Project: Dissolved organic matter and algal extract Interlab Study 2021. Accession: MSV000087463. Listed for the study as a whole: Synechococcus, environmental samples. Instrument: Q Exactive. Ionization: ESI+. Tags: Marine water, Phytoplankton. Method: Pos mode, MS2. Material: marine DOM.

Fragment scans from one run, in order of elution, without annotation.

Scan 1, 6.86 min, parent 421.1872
++++ (above 50% of base peak): 81.071	83.051	95.050	107.087	109.066	123.082	173.097	241.124	283.135	297.151	325.145	343.157	357.172	403.182.

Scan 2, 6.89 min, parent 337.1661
++++ (above 50% of base peak): 145.102	157.102	171.118	203.108	217.087	217.123	231.103	231.139	259.100	259.135	273.151	291.162	319.157	337.170.

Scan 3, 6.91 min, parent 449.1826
++++ (above 50% of base peak): 81.071	83.050	93.071	95.050	95.087	107.087	109.066	119.087	135.081	161.097	311.130	371.151	431.167	449.179.

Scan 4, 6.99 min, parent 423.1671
++++ (above 50% of base peak): 95.050	107.087	109.066	119.087	173.097	257.119	271.135	285.115	285.151	299.130	327.125	345.136	363.147	405.148.

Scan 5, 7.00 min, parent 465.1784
++++ (above 50% of base peak): 81.071	83.050	93.071	95.050	95.087	107.087	109.066	119.087	121.066	123.082	135.082	147.082	159.081	163.076.

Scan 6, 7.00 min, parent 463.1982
++++ (above 50% of base peak): 81.071	83.051	93.071	95.050	105.071	107.087	109.066	119.087	121.066	121.102	123.082	135.082	161.097	445.187.

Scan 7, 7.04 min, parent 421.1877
++++ (above 50% of base peak): 83.050	95.050	107.087	109.066	119.087	135.081	157.102	283.135	288.292	297.151	325.146	343.156	403.180	421.193.

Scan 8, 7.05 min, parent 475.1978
++++ (above 50% of base peak): 83.051	93.071	95.050	95.087	107.087	109.066	119.087	120.082	123.082	151.077	153.056	163.077	173.097	475.195.

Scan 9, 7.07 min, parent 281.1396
++++ (above 50% of base peak): 133.102	161.097	175.113	189.092	203.108	217.124	221.118	235.134	249.114	263.131	281.143. +++ (15-50%): 111.045	147.082	221.082.

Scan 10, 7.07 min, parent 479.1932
++++ (above 50% of base peak): 81.071	83.050	93.071	95.050	95.087	105.071	107.087	109.066	119.087	123.081	149.097	167.072	171.116	189.093.

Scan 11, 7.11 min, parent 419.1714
++++ (above 50% of base peak): 93.071	95.050	105.071	107.087	109.066	119.087	123.082	131.087	133.102	145.102	173.134	313.146	341.141	419.170.

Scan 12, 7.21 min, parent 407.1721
++++ (above 50% of base peak): 107.087	119.087	227.109	241.125	255.140	269.119	283.135	287.130	301.145	329.140	343.156	347.152	389.158	407.168.

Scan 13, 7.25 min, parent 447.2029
++++ (above 50% of base peak): 83.051	93.071	95.050	95.087	107.087	109.066	111.045	119.087	121.066	123.082	133.102	135.081	161.098	173.097.

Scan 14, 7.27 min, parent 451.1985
++++ (above 50% of base peak): 93.071	95.050	95.087	105.071	107.087	109.066	119.087	123.082	135.082	163.077	227.109	313.147	373.169	433.188.

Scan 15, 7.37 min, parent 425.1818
++++ (above 50% of base peak): 59.051	109.066	199.113	215.109	227.109	241.124	269.119	287.130	301.146	315.125	329.141	347.152	375.146	407.171.

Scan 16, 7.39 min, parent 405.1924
++++ (above 50% of base peak): 81.071	83.051	93.071	95.087	105.071	107.087	109.066	119.087	135.082	157.102	177.092	281.157	327.162	387.187.

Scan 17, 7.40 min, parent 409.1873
++++ (above 50% of base peak): 109.066	215.108	229.124	243.140	257.119	271.135	285.150	299.130	313.146	331.156	345.172	359.152	373.167	391.179.

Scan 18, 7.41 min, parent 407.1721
++++ (above 50% of base peak): 81.071	107.087	109.066	173.097	241.124	255.140	269.119	283.135	287.130	301.146	329.141	343.156	389.158	407.169.

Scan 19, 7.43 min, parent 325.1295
++++ (above 50% of base peak): 86.098	91.055	101.061	123.082	159.082	173.097	177.092	205.087	219.103	234.128	247.099	247.136	290.190	307.157.

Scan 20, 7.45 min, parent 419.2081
++++ (above 50% of base peak): 81.071	83.051	93.071	95.087	105.071	107.087	109.066	119.087	123.082	135.082	288.292	313.145	341.140	419.213.

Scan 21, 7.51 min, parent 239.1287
++++ (above 50% of base peak): 85.030	107.050	109.066	125.097	137.097	165.092	179.108	221.119	239.128. +++ (15-50%): 95.087	97.066	107.087	161.097	167.072.

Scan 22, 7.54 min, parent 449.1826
++++ (above 50% of base peak): 81.071	83.050	93.071	95.050	95.087	97.066	105.071	107.087	109.066	119.087	288.292	325.145	371.148	449.176.

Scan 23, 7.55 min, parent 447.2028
++++ (above 50% of base peak): 81.071	83.050	93.071	95.087	105.071	107.087	109.066	119.087	123.082	145.102	149.097	211.114	369.175	429.196.

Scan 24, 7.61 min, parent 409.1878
++++ (above 50% of base peak): 107.087	119.087	201.093	215.109	229.124	243.103	271.135	285.151	299.130	313.146	331.156	359.151	373.167	391.179.

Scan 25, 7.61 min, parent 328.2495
++++ (above 50% of base peak): 158.119	176.129	328.254. +++ (15-50%): 95.087	98.098	123.082	140.108	141.092. ++ (4-15%): 69.071	81.071	98.061	99.082	215.168	311.223.

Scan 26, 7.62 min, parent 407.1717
++++ (above 50% of base peak): 95.087	107.087	109.066	119.087	227.109	241.124	269.119	283.135	301.146	329.141	347.152	375.146	389.206	407.166.

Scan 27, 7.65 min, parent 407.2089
++++ (above 50% of base peak): 107.087	109.066	119.087	157.103	227.108	241.124	269.119	283.135	287.130	301.146	315.125	329.141	347.152	389.156.

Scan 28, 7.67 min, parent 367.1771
++++ (above 50% of base peak): 119.087	187.113	215.109	229.124	243.140	257.119	271.135	275.130	289.146	303.161	317.141	331.156	349.167	367.182.

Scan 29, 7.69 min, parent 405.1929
++++ (above 50% of base peak): 81.071	93.071	95.087	107.087	109.066	119.087	135.081	214.160	215.109	267.140	281.156	327.161	359.189	387.185.

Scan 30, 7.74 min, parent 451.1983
++++ (above 50% of base peak): 81.071	83.050	95.050	95.087	105.071	107.087	109.066	111.045	119.087	121.066	123.082	313.146	355.156	373.168.

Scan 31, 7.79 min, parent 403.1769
++++ (above 50% of base peak): 83.051	107.087	109.066	119.087	123.082	133.102	135.082	145.102	167.072	173.097	385.162	403.175. +++ (15-50%): 121.102	161.098.

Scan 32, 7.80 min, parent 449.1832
++++ (above 50% of base peak): 87.045	216.176	288.292. +++ (15-50%): 81.071	83.051	85.030	93.071	95.050	107.087	109.066	111.045	119.087	123.081	135.082.

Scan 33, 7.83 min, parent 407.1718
++++ (above 50% of base peak): 83.051	95.087	107.087	109.066	119.087	227.109	241.125	269.119	283.135	287.130	301.145	329.141	389.161	407.168.

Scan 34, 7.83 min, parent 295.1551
++++ (above 50% of base peak): 133.102	161.097	175.077	175.113	189.092	189.129	203.108	217.088	217.124	235.098	235.134	263.130	277.146	295.158.

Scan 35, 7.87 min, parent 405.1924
++++ (above 50% of base peak): 83.050	93.071	95.087	105.071	107.087	109.066	119.087	157.102	173.097	189.092	327.161	341.177	387.185	405.198.

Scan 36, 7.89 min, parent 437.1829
++++ (above 50% of base peak): 83.050	95.050	95.087	107.087	109.066	119.087	133.102	135.082	201.113	271.135	299.130	341.140	359.150	437.179.

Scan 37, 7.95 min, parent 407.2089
++++ (above 50% of base peak): 109.066	113.025	119.087	161.097	241.124	255.141	269.119	283.135	287.130	301.146	329.140	347.151	389.156	389.206.

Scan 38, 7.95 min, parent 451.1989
++++ (above 50% of base peak): 83.051	93.071	95.087	107.087	109.066	119.087	121.066	121.102	123.082	135.081	313.145	355.156	373.168	451.205.

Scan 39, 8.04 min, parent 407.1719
++++ (above 50% of base peak): 107.087	109.066	157.102	227.109	241.124	269.119	283.135	287.130	301.145	329.140	329.177	375.143	389.205	407.167.

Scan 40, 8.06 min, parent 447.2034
++++ (above 50% of base peak): 81.071	83.050	93.071	95.050	95.087	99.045	105.071	107.087	109.066	119.087	121.102	123.082	133.102	145.102.

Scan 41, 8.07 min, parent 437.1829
++++ (above 50% of base peak): 83.051	95.050	95.087	107.087	109.066	119.087	123.082	133.102	173.097	271.136	299.131	327.126	359.152	437.178.

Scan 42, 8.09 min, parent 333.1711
++++ (above 50% of base peak): 333.172. +++ (15-50%): 88.077	119.087	157.102	171.118	213.094	213.129	227.145	255.142	269.156	273.115	273.151	287.166	315.161.

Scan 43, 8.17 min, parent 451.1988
++++ (above 50% of base peak): 83.050	93.071	95.050	95.087	107.087	109.066	119.087	121.066	121.102	123.082	135.082	161.097	313.146	373.166.

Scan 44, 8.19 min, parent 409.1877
++++ (above 50% of base peak): 95.087	109.066	229.124	243.140	257.119	271.135	285.151	299.130	313.146	317.141	331.156	359.152	391.176	409.193.

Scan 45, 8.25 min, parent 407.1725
++++ (above 50% of base peak): 83.050	95.087	107.087	109.066	119.087	227.109	241.125	269.119	283.135	287.130	301.146	329.140	329.177	407.167.

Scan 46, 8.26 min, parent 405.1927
++++ (above 50% of base peak): 81.071	93.071	95.087	105.071	107.087	109.066	119.087	267.140	299.166	313.145	327.161	345.172	387.182	405.197.

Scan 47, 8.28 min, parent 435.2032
++++ (above 50% of base peak): 83.051	93.071	95.087	107.087	109.066	119.087	121.102	135.081	288.292	297.152	357.173	417.193. +++ (15-50%): 81.071	227.109.

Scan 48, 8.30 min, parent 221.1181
++++ (above 50% of base peak): 161.097	203.108	221.117. +++ (15-50%): 85.031	105.071	119.087	123.082	133.102	137.097	161.061	165.056	175.113	179.108	193.124.

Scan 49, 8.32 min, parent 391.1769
++++ (above 50% of base peak): 149.025	271.135	285.151	313.146	331.157	373.166	391.175. +++ (15-50%): 81.071	93.071	107.087	109.066	119.087	267.140	359.152.

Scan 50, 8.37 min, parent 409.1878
++++ (above 50% of base peak): 109.066	119.087	215.109	229.124	243.140	257.118	271.135	299.130	313.146	317.141	331.156	359.152	391.176	409.193.

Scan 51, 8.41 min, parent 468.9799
++++ (above 50% of base peak): 468.982. +++ (15-50%): 169.014	174.069. ++ (4-15%): 175.077	186.017. + (below 4%): 107.087	109.066	146.074	168.007	209.046	290.250	300.974	324.065	326.953.

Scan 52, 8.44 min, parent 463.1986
++++ (above 50% of base peak): 81.071	83.051	93.071	95.087	97.066	99.045	105.071	107.087	109.066	119.087	123.082	133.102	145.102	316.323.

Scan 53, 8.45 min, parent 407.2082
++++ (above 50% of base peak): 81.071	95.087	107.087	109.066	119.087	135.082	199.114	227.109	241.125	269.120	315.126	329.141	329.178	389.204.

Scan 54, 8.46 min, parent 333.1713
++++ (above 50% of base peak): 70.067	287.167	333.173. +++ (15-50%): 88.077	119.087	157.103	171.119	185.134	213.129	227.109	227.145	255.142	273.151	315.161.

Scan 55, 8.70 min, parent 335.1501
++++ (above 50% of base peak): 70.066	107.087	119.087	173.083	173.098	187.098	215.109	229.124	243.140	257.120	275.131	289.183	317.178	335.152.

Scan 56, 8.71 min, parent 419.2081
++++ (above 50% of base peak): 93.071	95.050	95.087	107.087	109.066	119.087	121.102	123.082	133.102	135.081	145.102	341.177	355.193	401.200.

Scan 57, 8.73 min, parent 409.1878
++++ (above 50% of base peak): 107.087	123.082	211.114	215.108	229.124	253.124	257.119	271.135	299.130	313.146	317.141	331.156	359.151	409.192.

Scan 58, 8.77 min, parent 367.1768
++++ (above 50% of base peak): 107.087	109.066	145.102	187.113	215.109	229.124	247.134	275.131	288.291	289.147	317.142	336.148	349.168	367.181.

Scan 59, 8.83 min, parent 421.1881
++++ (above 50% of base peak): 81.071	83.050	93.071	95.087	109.066	119.087	121.102	123.082	133.102	147.082	255.140	283.135	301.146	343.156.

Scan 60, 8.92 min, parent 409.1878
++++ (above 50% of base peak): 69.035	83.050	95.087	107.087	109.066	135.082	215.108	229.124	257.119	271.135	285.151	299.130	313.145	331.156.
